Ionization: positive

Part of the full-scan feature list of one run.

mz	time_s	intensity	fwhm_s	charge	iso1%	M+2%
1564.384	293	5.1e1	3	-	-	-
1543.449	293	5.1e1	3	-	-	-
785.199	293	3.5e1	3	-	-	-
782.669	293	2.5e1	4	2	134	-
414.075	293	2.3e1	5	-	-	-
793.209	293	6.2e1	4	-	-	-
797.690	293	3.3e1	5	-	-	-
649.107	293	3.2e1	3	-	-	-
1256.239	293	1.2e1	4	-	-	-
946.311	294	3.3e1	3	-	-	-
413.571	294	1.8e1	4	-	-	-
625.184	294	6.3e1	4	-	-	-
769.205	294	2.1e1	4	-	-	-
403.147	294	1.3e1	3	-	-	-
102.091	294	1.3e1	2	-	-	-
657.204	295	5.7e1	3	-	-	-
578.164	295	2.9e1	3	-	-	-
158.007	296	2.0e1	6	-	-	-
384.199	297	3.1e1	4	-	-	-
110.019	297	1.3e1	6	-	-	-
219.104	298	2.4e1	3	-	-	-
355.128	298	6.7e1	4	-	-	-
495.139	299	4.2e1	3	-	-	-
594.284	299	3.8e1	4	-	-	-
339.107	299	1.5e1	6	-	-	-
186.962	299	2.9e1	3	-	-	-
128.954	300	3.9e1	8	-	-	-
177.062	300	2.0e1	4	-	-	-
112.017	300	2.0e1	4	-	-	-
510.245	301	6.3e1	3	-	-	-
594.275	301	4.3e1	8	-	-	-
111.988	301	1.8e1	2	-	-	-
115.970	301	1.4e1	12	-	-	-
209.160	302	6.2e1	3	-	-	-
801.233	302	4.7e1	4	-	-	-
638.201	302	4.7e1	4	-	-	-
734.146	302	2.0e1	3	-	-	-
493.147	302	4.8e1	5	-	-	-
649.265	302	4.1e1	4	-	-	-
738.137	302	3.4e1	4	-	-	-
210.159	302	1.3e1	2	-	-	-
655.200	303	7.0e1	4	1	56	-
331.094	303	3.8e1	5	-	-	-
611.191	303	2.3e1	4	-	-	-
182.993	304	1.3e1	3	-	-	-
100.510	304	1.3e1	12	-	-	-
112.019	305	1.4e1	4	-	-	-
112.969	305	1.4e1	3	-	-	-
348.087	306	3.5e1	4	-	-	-
307.110	306	5.3e1	4	-	-	-
130.971	307	4.6e1	16	-	-	-
127.041	307	2.9e1	3	-	-	-
479.136	307	2.4e1	3	-	-	-
358.272	307	1.7e1	4	-	-	-
141.963	307	6.0e1	41	-	-	-
838.412	307	3.5e1	3	-	-	-
838.760	308	3.5e1	4	-	-	-
794.133	308	3.0e1	4	1	80	-
111.985	308	1.6e1	7	-	-	-
133.105	308	1.7e1	2	-	-	-
102.092	308	1.7e1	6	-	-	-
788.215	309	4.6e1	3	-	-	-
594.282	310	3.1e1	4	-	-	-
655.209	310	3.8e1	6	-	-	-
393.211	310	2.6e1	4	-	-	-
609.188	311	1.3e1	4	-	-	-
141.962	311	5.2e1	4	-	-	-
154.999	311	1.6e1	5	-	-	-
156.970	311	1.3e1	4	-	-	-
110.022	312	1.4e1	5	-	-	-
128.956	312	4.8e1	20	-	-	-
520.206	312	3.8e1	4	-	-	-
137.064	313	1.3e1	4	-	-	-
341.138	313	3.1e1	4	-	-	-
311.136	313	2.2e1	4	-	-	-
158.008	313	1.6e1	4	-	-	-
945.807	313	1.4e1	3	-	-	-
191.149	314	6.0e1	2	-	-	-
786.248	314	3.1e1	3	-	-	-
339.132	314	2.7e1	3	-	-	-
796.324	314	2.9e1	3	-	-	-
123.047	315	3.2e1	3	-	-	-
463.139	315	2.5e1	4	-	-	-
401.172	315	5.1e1	4	-	-	-
128.953	316	4.5e1	7	-	-	-
858.196	316	3.5e1	2	-	-	-
538.253	316	1.6e1	7	-	-	-
112.963	316	1.2e1	4	-	-	-
112.018	316	2.5e1	8	-	-	-
102.096	316	2.2e1	17	-	-	-
1351.353	317	4.2e1	2	-	-	-
773.249	317	2.0e1	5	-	-	-
1530.333	318	5.2e1	3	-	-	-
1532.318	318	2.8e1	4	-	-	-
633.096	318	2.5e1	4	-	-	-
984.261	318	1.6e1	2	-	-	-
522.257	318	2.6e1	7	-	-	-
541.147	318	1.7e1	3	-	-	-
383.161	318	1.7e1	2	-	-	-
757.211	319	5.2e1	5	-	-	-
1531.357	319	4.7e1	3	-	-	-
330.085	319	3.2e1	4	-	-	-
956.280	319	5.3e1	3	-	-	-
469.048	319	3.8e1	3	-	-	-
332.099	319	3.1e1	6	-	-	-
636.053	319	1.7e1	5	-	-	-
999.266	320	4.2e1	2	1	66	-
845.230	320	7.2e1	4	-	-	-
799.193	321	5.7e1	3	-	-	-
416.274	321	5.0e1	2	-	-	-
508.135	321	4.8e1	3	-	-	-
209.157	321	2.8e1	4	-	-	-
948.490	321	2.5e1	4	-	-	-
155.000	321	2.3e1	10	-	-	-
137.100	321	2.9e1	4	-	-	-
424.116	321	2.7e1	3	-	-	-
815.201	322	2.0e1	5	-	-	-
110.022	324	1.5e1	5	-	-	-
111.020	325	4.4e1	37	-	-	-
479.133	325	2.2e1	4	-	-	-
365.195	325	1.5e1	3	-	-	-
520.245	326	4.2e1	4	-	-	-
149.028	327	1.9e1	3	-	-	-
772.224	327	1.7e1	4	-	-	-
100.511	328	1.7e1	10	-	-	-
685.180	328	1.7e1	4	-	-	-
130.971	328	4.9e1	21	-	-	-
154.995	328	2.5e1	4	-	-	-
492.128	328	1.6e1	7	-	-	-
115.968	328	1.6e1	8	-	-	-
112.017	329	2.1e1	20	-	-	-
111.989	329	1.8e1	8	-	-	-
186.961	329	3.2e1	5	-	-	-
145.932	329	1.6e1	8	-	-	-
110.022	329	1.3e1	4	-	-	-
509.154	330	3.8e1	3	-	-	-
495.146	331	6.7e1	4	-	-	-
128.954	331	5.6e1	13	-	-	-
746.213	332	5.5e1	4	-	-	-
491.124	332	5.2e1	4	-	-	-
963.304	332	2.9e1	2	-	-	-
771.226	332	6.8e1	6	-	-	-
671.215	333	6.4e1	5	-	-	-
714.214	333	4.2e1	3	-	-	-
785.191	333	1.2e1	4	-	-	-
715.200	334	5.2e1	5	1	43	-
799.240	334	1.2e1	7	-	-	-
835.279	334	6.1e1	4	-	-	-
802.233	334	5.1e1	5	-	-	-
186.965	334	3.3e1	9	-	-	-
803.258	334	2.2e1	3	-	-	-
171.993	335	1.3e1	4	-	-	-
112.963	335	1.3e1	13	-	-	-
433.251	335	5.2e1	4	-	-	-
110.018	337	1.8e1	9	-	-	-
115.965	337	1.5e1	6	-	-	-
401.169	338	2.4e1	3	-	-	-
661.212	338	2.1e1	4	-	-	-
787.258	338	1.6e1	6	-	-	-
998.317	339	1.2e1	5	-	-	-
563.286	339	3.8e1	3	1	33	-
829.218	340	1.7e1	3	-	-	-
405.139	342	3.5e1	3	-	-	-
739.206	342	2.7e1	5	-	-	-
111.988	342	2.0e1	4	-	-	-
141.964	342	5.6e1	19	-	-	-
641.209	342	1.6e1	4	-	-	-
741.218	343	5.4e1	4	-	-	-
742.197	343	2.7e1	3	-	-	-
169.984	343	1.3e1	3	-	-	-
177.058	343	1.2e1	3	-	-	-
711.200	343	1.8e1	5	-	-	-
493.144	344	5.6e1	7	-	-	-
773.265	344	3.6e1	3	-	-	-
115.968	344	1.9e1	6	-	-	-
491.116	344	1.8e1	2	-	-	-
579.145	345	7.3e1	4	1	26	-
916.468	346	1.8e1	6	1	56	-
112.021	346	2.2e1	3	-	-	-
413.050	347	2.8e1	3	-	-	-
457.223	347	1.9e1	5	-	-	-
330.072	347	1.8e1	5	-	-	-
331.092	348	6.2e1	5	-	-	-
186.958	348	3.0e1	2	-	-	-
331.087	348	4.9e1	5	-	-	-
1571.783	348	1.8e1	4	-	-	-
1213.845	349	1.2e1	7	-	-	-
154.998	349	2.2e1	3	-	-	-
112.020	350	2.3e1	4	-	-	-
102.093	350	1.5e1	6	-	-	-
219.103	351	3.7e1	4	-	-	-
831.233	353	2.4e1	2	-	-	-
139.040	354	6.4e1	5	-	-	-
1572.238	354	2.1e1	5	-	-	-
1317.031	354	1.2e1	6	-	-	-
775.218	355	3.9e1	5	-	-	-
110.020	355	2.1e1	18	-	-	-
527.174	356	2.6e1	3	-	-	-
341.148	357	2.3e1	3	-	-	-
358.148	357	3.1e1	5	-	-	-
